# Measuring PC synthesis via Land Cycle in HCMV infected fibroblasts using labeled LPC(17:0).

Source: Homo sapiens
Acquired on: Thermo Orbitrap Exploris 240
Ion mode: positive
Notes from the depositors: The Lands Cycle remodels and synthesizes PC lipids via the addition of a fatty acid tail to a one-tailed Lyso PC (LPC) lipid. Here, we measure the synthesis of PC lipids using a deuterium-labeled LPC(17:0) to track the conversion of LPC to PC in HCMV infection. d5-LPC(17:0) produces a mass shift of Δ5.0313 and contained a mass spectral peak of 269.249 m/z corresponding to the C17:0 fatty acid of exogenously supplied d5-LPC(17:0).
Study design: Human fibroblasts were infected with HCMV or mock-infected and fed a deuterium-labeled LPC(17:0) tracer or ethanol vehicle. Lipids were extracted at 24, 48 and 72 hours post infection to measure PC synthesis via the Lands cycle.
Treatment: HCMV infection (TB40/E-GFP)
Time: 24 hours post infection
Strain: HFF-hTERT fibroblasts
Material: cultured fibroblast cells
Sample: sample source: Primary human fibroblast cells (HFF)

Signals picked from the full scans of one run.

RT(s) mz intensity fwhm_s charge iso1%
767 740.7280 4.0e5 4 1 58
767 1562.4022 1.1e5 3 1 84
767 726.7120 1.1e5 4 1 47
767 943.8517 1.0e5 11 - -
767 918.8855 6.8e4 3 - -
767 1393.3433 6.2e4 3 - -
767 812.5414 6.0e4 8 - -
767 1306.2394 5.7e4 3 - -
768 691.5792 1.7e5 5 1 45
768 810.7907 1.2e5 4 1 40
768 894.8849 9.8e4 4 1 59
768 1066.8861 7.5e4 4 - -
768 834.7910 6.4e4 4 - -
768 815.7458 6.3e4 3 - -
768 1065.8818 6.3e4 4 - -
768 866.8173 3.6e5 6 1 62
768 932.8546 3.0e5 11 - -
768 951.9140 2.1e5 6 1 36
768 1349.2802 1.2e5 4 1 93
768 871.7730 7.2e4 6 - -
768 312.3261 5.7e4 13 - -
769 1354.2365 2.3e5 4 1 80
770 717.5945 1.7e5 6 1 58
770 1375.2965 7.0e4 3 1 90
770 769.6085 6.7e4 4 - -
771 766.7436 3.7e5 5 1 52
771 738.7125 2.3e5 5 1 54
771 1380.2517 1.9e5 4 1 96
771 942.8486 1.7e5 10 - -
771 836.8067 1.5e5 6 1 64
771 752.7277 9.7e4 7 1 70
772 760.5851 5.7e5 4 1 49
772 786.6007 3.2e5 5 - -
772 935.8031 2.3e5 9 1 60
772 920.9004 1.4e5 6 1 84
772 1026.9413 9.2e4 10 - -
773 1014.9420 6.5e5 9 1 74
773 841.7621 8.5e4 6 - -
773 734.6813 8.2e4 5 1 58
773 892.8329 3.4e5 9 1 69
